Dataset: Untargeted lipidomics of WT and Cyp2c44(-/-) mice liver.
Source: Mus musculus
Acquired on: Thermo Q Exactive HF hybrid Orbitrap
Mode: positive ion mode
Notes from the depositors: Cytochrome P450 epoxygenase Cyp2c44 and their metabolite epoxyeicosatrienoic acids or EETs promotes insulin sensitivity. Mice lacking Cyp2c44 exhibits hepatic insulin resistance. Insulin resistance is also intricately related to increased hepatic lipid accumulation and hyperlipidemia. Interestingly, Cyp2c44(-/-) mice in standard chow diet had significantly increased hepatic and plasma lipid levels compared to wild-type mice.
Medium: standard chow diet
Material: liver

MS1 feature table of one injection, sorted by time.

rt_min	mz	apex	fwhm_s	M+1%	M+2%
3.37	394.2437	1.1e6	33	-	-
3.39	221.1173	6.9e6	8	14	-
3.39	277.1799	2.9e6	8	18	-
3.39	203.1064	1.6e6	7	-	-
3.39	315.1357	1.4e6	7	23	-
3.41	500.2764	3.6e6	8	27	-
3.43	298.2741	3.3e6	9	19	-
3.43	255.2319	1.6e6	11	19	-
3.45	638.3314	1.8e6	9	34	-
3.47	546.2820	1.3e6	9	31	-
3.47	265.1799	1.1e6	50	-	-
3.49	302.3054	4.0e6	10	19	-
3.50	319.2269	3.2e6	9	22	-
3.50	360.1807	2.5e6	11	24	-
3.50	343.1541	2.2e6	11	23	-
3.53	542.3233	3.3e6	8	32	-
3.53	301.2163	1.3e6	9	26	-
3.54	352.2481	2.2e6	8	22	-
3.54	570.2827	2.1e6	9	30	-
3.56	371.3268	8.5e6	7	21	-
3.56	316.3211	1.1e6	21	-	-
3.60	372.3108	8.6e6	12	23	-
3.60	355.2843	5.5e6	13	22	-
3.60	267.2319	3.6e6	17	21	-
3.60	377.2661	1.9e6	12	21	-
3.60	313.3213	1.8e6	10	24	-
3.62	518.3235	8.1e6	12	28	4
3.62	370.2583	1.1e6	9	-	-
3.62	237.1122	9.6e5	8	-	-
3.63	310.2013	6.5e6	8	19	-
3.63	358.2951	2.6e6	11	21	-
3.63	500.2762	2.1e6	8	32	-
3.63	325.2738	1.9e6	9	21	-
3.63	428.3367	1.4e6	51	-	-
3.63	277.1797	1.2e6	10	-	-
3.63	323.2582	1.0e6	32	-	-
3.65	427.2688	1.9e6	14	22	-
3.65	384.3104	1.8e6	12	21	-
3.67	367.2842	1.6e6	9	23	-
3.69	309.2789	3.6e6	9	21	-
